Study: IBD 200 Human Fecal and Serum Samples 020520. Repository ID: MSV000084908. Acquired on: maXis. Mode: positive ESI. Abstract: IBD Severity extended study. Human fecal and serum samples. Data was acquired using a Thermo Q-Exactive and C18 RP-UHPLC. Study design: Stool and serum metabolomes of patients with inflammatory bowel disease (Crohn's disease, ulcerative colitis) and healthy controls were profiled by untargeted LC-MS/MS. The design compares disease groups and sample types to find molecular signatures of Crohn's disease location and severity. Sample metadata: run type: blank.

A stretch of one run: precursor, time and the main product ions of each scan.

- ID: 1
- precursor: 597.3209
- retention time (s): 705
ProductMz,relative abundance
164.984,34.3
179.000,100.0
180.001,6.9
180.979,20.8
182.994,6.6
194.995,70.0
195.994,3.5
196.974,13.2
197.010,44.5
198.991,15.1
210.990,27.0
213.005,38.0
214.984,13.8
229.000,31.6
247.010,3.9
249.078,22.8
263.093,16.3
265.069,7.9
267.088,22.9
281.104,13.7
282.103,3.2
283.083,8.1
435.273,7.6
//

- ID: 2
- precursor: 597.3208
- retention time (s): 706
ProductMz,relative abundance
164.985,34.4
179.000,100.0
180.000,5.5
180.979,29.8
182.996,3.3
194.995,63.8
195.995,4.3
196.975,14.8
197.010,43.9
198.989,16.4
210.989,25.1
213.005,40.9
214.982,11.0
229.000,39.5
247.013,4.0
249.077,29.6
263.094,16.0
265.070,10.1
267.088,16.5
281.102,17.5
283.084,6.9
297.099,3.2
351.179,3.7
435.274,8.7
//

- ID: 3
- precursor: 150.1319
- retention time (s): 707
ProductMz,relative abundance
68.050,9.7
69.072,9.3
82.066,8.9
84.069,12.6
96.081,86.2
98.083,54.5
111.091,100.0
112.098,11.8
123.092,12.9
125.109,37.8
134.095,11.0
137.105,15.4
//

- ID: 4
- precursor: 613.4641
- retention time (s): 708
ProductMz,relative abundance
81.068,7.4
95.086,15.0
179.001,100.0
180.001,19.6
180.996,14.9
192.980,11.1
194.995,89.2
195.995,12.8
197.010,43.9
198.011,21.5
210.989,38.2
213.006,48.9
214.004,6.5
215.002,6.6
228.999,48.7
229.998,15.1
263.094,35.7
264.092,6.5
265.073,7.3
281.102,37.9
282.108,10.8
283.085,10.6
297.098,25.4
347.184,7.9
529.345,8.1
543.377,7.4
610.329,13.9
611.319,9.1
//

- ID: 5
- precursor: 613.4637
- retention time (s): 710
ProductMz,relative abundance
179.000,100.0
180.002,25.8
180.977,7.8
180.997,12.5
192.980,12.3
194.996,85.8
195.995,21.2
197.011,40.9
198.012,7.5
198.988,9.5
210.989,33.2
211.989,7.0
213.004,35.5
214.008,8.0
229.000,30.4
230.006,7.3
247.011,6.0
263.095,34.9
265.085,9.4
279.089,9.0
281.105,45.7
282.103,14.8
297.092,5.9
356.068,6.4
529.354,9.2
610.255,7.7
610.314,6.2
611.319,8.8
//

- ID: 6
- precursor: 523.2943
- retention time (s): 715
ProductMz,relative abundance
146.114,9.5
181.080,13.7
237.107,14.2
261.145,10.2
271.127,11.4
282.049,13.6
301.059,9.8
351.140,11.9
439.320,15.9
507.411,100.0
508.412,17.3
509.393,21.3
510.395,11.6
//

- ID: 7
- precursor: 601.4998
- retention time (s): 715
ProductMz,relative abundance
164.985,35.5
165.984,6.7
179.000,100.0
180.001,17.7
180.980,26.0
181.979,4.5
182.993,3.4
194.995,54.2
195.995,9.4
196.975,10.7
197.010,34.4
198.010,5.5
198.990,11.9
210.990,18.1
211.990,4.1
213.005,27.2
214.005,4.0
214.985,10.5
229.000,25.8
230.000,4.8
249.077,20.7
250.079,5.1
263.093,9.9
265.073,5.9
267.088,17.0
281.103,13.5
283.084,6.2
435.273,5.1
//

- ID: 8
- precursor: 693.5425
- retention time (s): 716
ProductMz,relative abundance
214.045,28.2
238.964,29.7
256.975,37.8
449.282,52.2
691.448,56.9
691.497,100.0
//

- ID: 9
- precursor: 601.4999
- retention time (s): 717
ProductMz,relative abundance
164.985,36.2
165.985,5.9
166.981,4.1
179.000,100.0
180.000,17.2
180.980,26.0
182.993,4.3
194.995,59.7
195.995,10.7
196.975,11.8
197.010,35.7
198.010,5.9
198.991,11.1
210.990,20.0
213.005,29.1
214.005,5.3
214.985,12.8
228.999,26.4
230.000,6.2
247.010,4.1
249.078,16.9
250.079,5.2
263.092,10.9
265.072,6.4
267.088,14.5
268.088,4.1
281.103,11.9
283.085,6.2
//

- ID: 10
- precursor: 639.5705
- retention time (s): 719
ProductMz,relative abundance
121.011,6.3
137.007,25.8
153.002,14.2
164.984,6.3
171.011,11.8
179.001,25.7
180.002,5.4
180.979,9.3
194.995,20.9
195.995,5.2
197.013,12.7
210.992,4.0
213.005,12.0
229.000,13.7
249.076,13.5
263.093,9.9
267.091,6.5
281.100,8.4
389.286,9.6
390.291,4.6
407.297,12.2
408.305,5.6
427.190,7.1
435.278,5.6
511.287,5.4
601.479,100.0
602.484,27.4
603.480,4.7
//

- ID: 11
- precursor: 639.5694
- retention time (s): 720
ProductMz,relative abundance
121.014,9.2
137.008,16.9
153.003,16.1
164.985,7.5
171.012,15.4
178.998,36.2
180.980,8.3
194.994,18.6
197.009,8.8
210.989,6.7
213.006,6.6
229.001,7.4
249.078,6.3
263.090,7.0
267.087,6.8
281.102,9.9
297.098,5.5
342.083,4.1
371.275,4.2
389.283,9.5
391.298,9.9
405.288,4.2
407.291,6.8
435.269,4.9
511.285,4.4
601.478,100.0
602.480,42.8
603.476,9.4
//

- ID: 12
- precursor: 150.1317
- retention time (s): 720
ProductMz,relative abundance
69.070,12.5
79.055,10.4
80.048,8.6
81.056,8.0
92.048,9.4
96.080,100.0
97.077,25.5
98.083,76.3
107.071,19.9
111.091,85.1
116.057,15.0
121.090,11.0
123.091,23.6
124.096,8.8
125.106,89.6
133.076,11.2
134.093,15.4
137.106,8.4
//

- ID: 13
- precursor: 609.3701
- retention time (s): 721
ProductMz,relative abundance
73.046,14.0
133.088,14.2
178.999,100.0
181.083,12.0
182.999,12.3
194.994,43.3
195.995,13.5
197.009,47.2
202.007,11.2
210.991,29.2
213.004,52.5
224.073,17.1
229.003,36.3
254.015,19.2
263.092,42.3
279.088,11.4
281.105,47.8
283.083,17.7
285.007,12.3
285.103,16.3
335.173,11.2
355.067,14.0
495.280,12.5
595.322,13.5
605.531,12.9
606.388,19.7
606.477,32.4
607.262,12.9
//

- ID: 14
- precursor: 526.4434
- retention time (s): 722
ProductMz,relative abundance
137.058,7.8
181.083,6.1
193.047,5.1
209.046,8.8
219.096,7.9
221.112,6.5
237.109,5.3
271.124,24.6
272.136,6.8
439.310,15.0
440.257,5.4
440.312,5.4
507.410,100.0
508.412,33.7
509.409,26.2
510.372,5.2
523.219,11.3
523.263,8.5
523.624,5.8
//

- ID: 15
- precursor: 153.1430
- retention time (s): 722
ProductMz,relative abundance
68.050,6.1
69.070,24.2
79.054,8.4
80.049,7.8
81.055,5.8
83.059,9.8
95.062,4.9
96.080,100.0
97.076,19.9
98.083,41.2
99.087,6.9
109.074,4.3
111.091,84.7
112.098,13.2
116.058,11.3
123.091,13.2
124.095,6.7
125.107,60.9
137.105,18.7
//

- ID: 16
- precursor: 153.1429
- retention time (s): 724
ProductMz,relative abundance
69.070,15.9
79.056,4.3
80.050,5.4
83.061,10.0
84.069,5.0
96.080,95.3
97.076,23.8
98.084,57.6
108.079,6.9
109.074,14.0
111.091,100.0
112.096,18.1
116.056,8.9
123.091,26.2
124.097,8.8
125.107,51.0
137.106,31.8
138.112,7.9
//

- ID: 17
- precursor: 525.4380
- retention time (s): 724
ProductMz,relative abundance
137.008,10.7
150.062,5.2
153.002,5.4
194.085,6.0
209.046,6.5
251.125,5.0
253.100,4.2
255.133,6.9
271.130,17.1
279.149,4.9
318.224,4.4
439.312,22.3
440.324,4.4
480.517,4.8
507.313,4.2
507.410,100.0
508.411,54.9
509.395,25.8
510.399,6.4
522.591,6.3
523.254,9.4
523.596,7.3
//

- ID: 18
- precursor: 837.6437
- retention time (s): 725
ProductMz,relative abundance
251.087,15.3
821.619,13.5
833.574,57.3
834.457,15.8
834.590,100.0
835.538,17.0
835.599,95.7
//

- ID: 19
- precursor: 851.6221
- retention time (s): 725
ProductMz,relative abundance
115.076,13.5
209.079,9.3
355.066,10.2
447.115,9.3
468.330,10.1
709.541,10.6
836.598,9.4
837.715,16.4
847.496,11.4
847.548,21.9
848.572,32.3
849.310,9.6
849.576,100.0
//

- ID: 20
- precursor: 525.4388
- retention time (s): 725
ProductMz,relative abundance
69.046,4.8
111.036,3.2
121.014,4.9
137.009,4.7
205.087,3.8
237.109,8.5
271.130,7.9
272.130,5.7
355.165,3.3
439.311,13.8
480.514,4.9
507.413,100.0
508.415,40.0
509.404,19.7
510.392,5.9
511.400,4.0
512.389,3.8
522.601,4.2
523.386,4.1
523.590,4.1
//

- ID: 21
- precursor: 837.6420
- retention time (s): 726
ProductMz,relative abundance
181.084,11.2
764.430,10.2
833.472,9.8
833.582,63.8
834.585,48.5
835.372,10.0
835.490,14.6
835.595,100.0
//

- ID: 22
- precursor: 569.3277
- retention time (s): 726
ProductMz,relative abundance
178.999,83.9
181.080,96.7
229.001,100.0
292.297,72.0
295.148,67.7
310.310,93.5
340.372,61.3
566.336,61.3
567.271,75.3
567.306,95.6
//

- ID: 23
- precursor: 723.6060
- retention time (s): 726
ProductMz,relative abundance
103.008,16.0
132.071,15.0
208.037,14.3
325.266,20.2
339.061,18.7
393.283,30.5
407.297,24.4
423.201,14.5
439.191,14.0
457.317,14.8
551.255,15.8
657.463,20.7
685.426,100.0
686.441,32.0
702.457,16.3
703.444,19.2
705.556,14.8
721.368,27.1
721.470,23.6
721.554,78.3
//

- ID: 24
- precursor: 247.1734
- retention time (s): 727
ProductMz,relative abundance
83.060,6.3
107.060,12.4
124.086,100.0
125.089,10.1
148.087,13.6
149.085,3.1
165.112,4.0
//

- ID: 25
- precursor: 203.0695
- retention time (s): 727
ProductMz,relative abundance
70.994,13.0
91.052,15.1
117.055,12.3
118.062,20.5
119.061,14.9
121.060,9.8
130.068,17.0
136.020,19.7
142.066,11.2
143.062,9.2
144.079,22.5
145.069,10.0
147.081,10.0
155.060,11.9
157.074,13.0
159.091,49.5
162.037,9.8
163.031,89.8
164.038,14.0
169.077,22.7
170.083,27.2
171.088,9.6
176.055,8.7
187.032,29.8
188.038,100.0
189.045,12.1
201.047,13.0
//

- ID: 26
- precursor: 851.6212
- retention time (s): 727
ProductMz,relative abundance
717.467,11.9
766.507,12.3
804.370,23.8
824.360,12.5
847.563,49.3
848.545,38.2
849.521,20.1
849.576,100.0
//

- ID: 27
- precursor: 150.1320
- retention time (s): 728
ProductMz,relative abundance
69.069,21.5
77.038,4.2
79.055,5.8
80.048,6.6
83.060,12.9
84.067,9.5
94.063,4.0
96.080,100.0
97.075,15.6
98.083,58.9
107.071,11.3
109.075,6.1
111.091,94.4
112.098,9.3
116.057,11.0
122.084,4.5
123.091,13.6
124.099,10.5
125.107,25.4
133.076,7.3
134.093,3.8
137.107,15.9
138.112,3.9
150.128,4.3
//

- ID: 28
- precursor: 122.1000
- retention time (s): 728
ProductMz,relative abundance
62.928,4.7
64.928,3.8
65.039,8.2
66.047,4.2
68.048,3.5
77.039,22.8
78.034,6.9
79.054,37.1
80.050,12.6
92.049,12.7
93.066,3.5
94.065,7.2
104.050,3.5
105.044,6.7
106.064,100.0
107.072,32.3
108.074,7.0
120.080,51.8
//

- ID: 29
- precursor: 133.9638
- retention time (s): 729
ProductMz,relative abundance
62.929,66.7
64.927,58.5
79.053,16.5
91.055,12.5
93.056,7.6
94.064,7.6
100.950,5.4
106.064,36.1
119.040,5.3
119.070,6.8
120.080,85.5
121.087,100.0
//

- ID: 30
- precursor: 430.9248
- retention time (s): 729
ProductMz,relative abundance
90.976,100.0
158.963,68.4
164.984,6.3
178.998,6.9
180.974,3.2
194.996,4.3
197.012,4.2
226.949,26.1
268.061,3.5
428.223,4.2
//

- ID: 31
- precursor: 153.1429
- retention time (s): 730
ProductMz,relative abundance
68.048,5.0
69.070,16.6
79.053,4.9
80.051,5.9
81.057,4.7
83.059,5.9
84.068,7.0
96.080,100.0
97.077,18.0
98.084,60.8
109.076,8.6
111.091,99.7
112.097,15.1
116.059,10.4
122.085,3.5
123.092,26.3
124.100,3.6
125.107,64.8
126.111,5.8
137.107,22.6
138.113,8.1
//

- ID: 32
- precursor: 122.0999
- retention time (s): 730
ProductMz,relative abundance
65.039,5.9
77.040,28.8
78.039,3.5
79.054,46.1
80.053,8.6
92.050,9.4
94.063,3.6
96.045,3.5
104.051,3.8
105.045,7.2
106.065,100.0
107.072,34.1
108.076,8.0
118.067,3.2
120.081,47.4
//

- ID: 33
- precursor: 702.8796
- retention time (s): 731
ProductMz,relative abundance
90.977,8.5
109.100,3.2
158.962,12.7
177.108,3.6
196.973,3.7
226.951,100.0
291.905,6.1
294.937,6.8
299.278,3.6
362.923,18.7
430.911,12.2
431.920,3.4
655.348,3.7
660.367,3.7
670.385,12.7
670.878,8.0
671.370,3.1
674.371,3.3
699.373,7.2
699.881,7.5
700.375,6.7
//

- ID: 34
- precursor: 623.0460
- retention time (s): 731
ProductMz,relative abundance
125.994,5.9
291.939,5.2
331.954,8.4
333.951,5.1
351.964,7.1
393.972,22.3
413.980,16.1
415.974,14.5
455.989,17.4
457.988,6.4
475.997,18.0
477.987,38.8
540.006,100.0
541.010,16.7
558.016,39.5
601.328,6.4
//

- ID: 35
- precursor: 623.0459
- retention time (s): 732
ProductMz,relative abundance
125.993,4.8
289.942,6.7
331.956,6.8
351.962,12.2
373.962,4.4
393.972,21.5
395.966,6.3
413.978,9.3
415.972,18.2
416.957,4.8
455.988,16.9
457.985,4.6
475.993,24.4
477.989,42.3
478.992,7.1
540.006,100.0
541.008,11.9
558.016,28.1
//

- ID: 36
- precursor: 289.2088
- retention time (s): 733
ProductMz,relative abundance
74.933,4.0
75.026,5.1
81.032,4.3
83.050,3.1
99.044,3.9
104.983,17.6
108.050,3.1
112.076,3.7
118.999,34.0
119.999,3.4
121.015,100.0
122.013,8.3
122.993,13.8
123.011,10.0
125.069,3.2
133.014,3.4
137.010,75.9
138.010,4.2
138.991,7.8
139.025,7.4
153.005,35.1
155.019,10.1
157.001,3.6
171.016,20.5
172.013,4.2
198.888,3.2
226.894,4.1
//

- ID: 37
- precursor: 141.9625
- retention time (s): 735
ProductMz,relative abundance
55.935,64.1
56.943,30.0
57.935,11.3
59.931,6.1
62.929,26.5
67.935,16.7
71.929,17.9
72.938,100.0
84.960,6.7
85.942,4.7
90.947,14.1
97.970,9.1
99.937,5.8
100.937,5.7
102.935,4.2
103.956,9.0
105.935,5.8
116.971,4.4
118.941,4.7
126.968,4.4
128.964,5.7
131.962,6.0
134.998,4.2
//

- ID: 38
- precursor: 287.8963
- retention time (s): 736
ProductMz,relative abundance
75.027,15.3
84.960,35.3
93.037,9.5
102.092,14.5
104.983,14.4
118.999,33.9
121.014,100.0
122.016,12.0
123.009,9.8
127.887,10.7
137.009,97.1
145.050,14.1
153.004,39.7
155.020,30.4
156.890,13.0
171.014,34.0
172.863,24.8
174.903,11.4
179.879,24.6
180.891,13.2
189.873,12.5
190.872,29.3
193.862,10.0
197.887,13.0
200.868,13.4
208.885,25.9
215.900,10.2
226.896,20.3
//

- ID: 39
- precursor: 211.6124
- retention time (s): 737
ProductMz,relative abundance
84.960,100.0
86.955,6.7
88.955,7.9
88.989,9.9
90.906,14.1
96.988,10.1
97.994,7.2
100.937,14.0
101.936,8.3
105.993,14.4
107.000,13.3
113.969,7.0
114.955,12.7
114.997,15.1
116.005,26.3
118.948,15.7
121.014,11.1
124.003,38.0
125.011,10.2
125.983,8.5
129.933,7.6
131.039,10.3
132.966,9.3
140.917,20.5
141.005,7.4
150.976,9.9
158.929,22.8
176.942,11.0
//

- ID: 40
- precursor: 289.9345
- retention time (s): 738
ProductMz,relative abundance
75.026,14.2
84.964,4.5
99.044,13.4
104.983,25.2
118.999,42.0
120.000,10.6
121.014,100.0
122.015,12.1
122.995,11.5
123.017,4.1
137.010,67.1
138.008,4.4
138.990,11.1
143.863,5.1
145.054,15.3
153.004,30.2
154.006,8.7
155.020,14.5
156.891,9.6
156.999,5.3
157.020,5.4
161.871,4.9
171.014,13.4
178.933,6.1
190.871,7.6
192.915,6.1
193.863,5.9
201.869,4.5
//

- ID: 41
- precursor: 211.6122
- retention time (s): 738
ProductMz,relative abundance
79.985,7.5
84.960,100.0
87.982,7.2
88.990,6.9
90.904,8.0
96.987,12.2
97.994,3.5
100.938,10.0
102.971,4.8
107.002,8.3
112.920,4.5
114.953,5.8
114.998,10.2
115.987,5.5
116.006,4.7
116.966,6.0
118.949,10.6
122.996,5.6
124.003,17.4
131.930,5.8
133.007,4.5
134.978,4.4
137.009,3.8
140.044,4.4
140.916,5.5
149.940,3.5
150.973,3.6
158.928,14.0
//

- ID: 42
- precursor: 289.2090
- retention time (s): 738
ProductMz,relative abundance
75.028,5.1
84.959,9.2
102.090,5.5
104.983,13.1
112.900,3.7
118.999,23.6
119.998,3.5
121.014,100.0
122.013,8.8
122.992,8.4
123.011,4.7
136.932,4.2
137.010,51.6
138.010,7.6
138.984,3.8
139.005,8.4
145.052,9.7
153.005,30.8
154.005,10.2
155.019,20.5
156.890,6.2
171.014,33.4
172.864,3.8
179.881,6.5
180.881,4.6
197.889,3.7
200.867,4.1
208.886,4.1
//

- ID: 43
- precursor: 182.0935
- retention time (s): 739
ProductMz,relative abundance
55.934,5.2
56.945,8.6
67.935,5.3
71.930,13.7
72.938,15.2
84.960,17.7
88.930,4.0
97.938,6.0
97.970,100.0
97.993,3.4
100.935,15.8
112.957,7.0
113.965,39.4
114.955,12.2
116.972,9.6
118.921,3.6
118.943,23.1
121.017,3.8
122.950,3.4
124.003,5.6
125.940,4.2
126.969,7.8
128.941,9.7
131.972,7.9
136.954,6.7
140.953,21.4
141.958,17.4
148.964,6.7
//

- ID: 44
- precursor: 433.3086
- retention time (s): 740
ProductMz,relative abundance
164.986,58.3
179.002,100.0
180.003,23.0
180.981,26.9
181.981,11.0
188.920,13.2
190.951,13.7
194.996,57.0
195.997,9.7
196.977,15.7
197.013,31.4
198.990,15.6
208.964,7.8
210.990,17.7
213.008,26.3
214.920,22.1
214.988,16.8
229.006,8.8
245.033,14.6
249.081,15.6
267.091,10.0
299.070,7.8
317.077,8.8
345.161,27.6
346.162,8.2
363.174,33.8
364.173,12.2
381.179,34.2
//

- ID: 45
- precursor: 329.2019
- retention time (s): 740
ProductMz,relative abundance
84.961,4.3
102.927,3.9
119.000,5.8
121.014,100.0
123.012,5.3
137.009,42.5
138.010,5.7
139.006,7.1
153.005,30.0
154.002,3.8
155.018,5.8
156.892,3.2
171.015,5.8
172.865,4.1
174.901,7.7
174.957,3.2
190.876,5.5
200.866,3.2
202.873,6.0
205.105,3.3
208.884,11.2
223.122,4.2
227.894,3.7
//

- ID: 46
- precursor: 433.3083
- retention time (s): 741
ProductMz,relative abundance
160.943,5.5
164.986,50.8
174.957,10.5
176.937,7.5
179.001,100.0
180.001,6.3
180.982,24.6
182.991,5.2
188.920,6.1
190.956,6.3
192.970,5.5
194.950,5.5
194.999,40.1
195.994,11.8
196.978,11.8
197.012,20.9
198.991,5.3
210.993,17.2
213.009,18.8
214.988,10.3
229.003,18.6
230.009,8.3
295.071,6.2
345.159,24.8
363.171,27.2
364.171,10.0
381.181,28.1
382.187,5.7
//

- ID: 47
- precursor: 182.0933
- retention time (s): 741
ProductMz,relative abundance
55.935,11.0
56.942,11.8
67.936,8.5
71.930,8.9
72.938,22.1
84.961,19.8
89.944,5.7
95.974,7.8
97.969,100.0
98.968,7.3
99.937,4.8
100.934,17.7
111.969,7.8
113.965,45.5
114.956,7.0
115.974,6.6
116.972,11.0
118.944,23.1
122.950,7.3
124.005,5.0
126.967,9.2
127.975,5.0
128.941,16.9
131.977,15.7
132.969,7.4
140.953,26.8
141.959,17.3
159.970,5.2
//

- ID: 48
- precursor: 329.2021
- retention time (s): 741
ProductMz,relative abundance
84.959,10.1
114.916,3.3
118.999,24.5
121.014,100.0
122.017,7.5
122.994,4.1
123.010,5.9
137.009,55.0
138.008,5.4
139.004,9.5
140.917,4.2
153.005,30.2
154.003,11.3
155.019,7.9
158.930,5.8
171.013,10.6
172.863,5.7
174.894,3.6
176.918,3.4
206.932,3.8
208.884,3.7
214.924,4.3
226.890,7.0
233.868,3.8
240.865,3.4
246.138,3.7
//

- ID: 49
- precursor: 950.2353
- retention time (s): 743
ProductMz,relative abundance
329.198,21.5
330.194,7.0
366.136,4.2
622.027,11.6
644.009,100.0
645.015,15.8
791.415,3.7
816.069,3.8
//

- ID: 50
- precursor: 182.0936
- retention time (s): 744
ProductMz,relative abundance
55.935,13.7
56.943,20.8
67.934,8.5
68.936,5.8
71.929,14.0
72.939,27.0
74.952,9.9
84.960,33.3
95.975,6.8
97.969,100.0
97.994,11.7
100.936,15.7
108.997,7.4
112.956,7.4
113.964,58.5
113.992,6.2
115.984,5.5
116.972,12.2
118.944,39.8
122.950,6.0
128.939,15.4
131.975,9.9
137.010,5.5
140.954,17.8
141.960,18.2
143.997,5.7
148.968,5.3
159.970,6.8
//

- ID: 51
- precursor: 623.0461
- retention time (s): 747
ProductMz,relative abundance
289.946,4.4
331.955,6.8
351.961,5.2
353.958,4.8
393.970,16.2
413.977,9.2
415.974,8.8
455.988,14.8
457.982,6.4
475.996,16.2
477.990,34.1
478.992,4.9
540.006,100.0
541.011,9.6
558.017,28.5
//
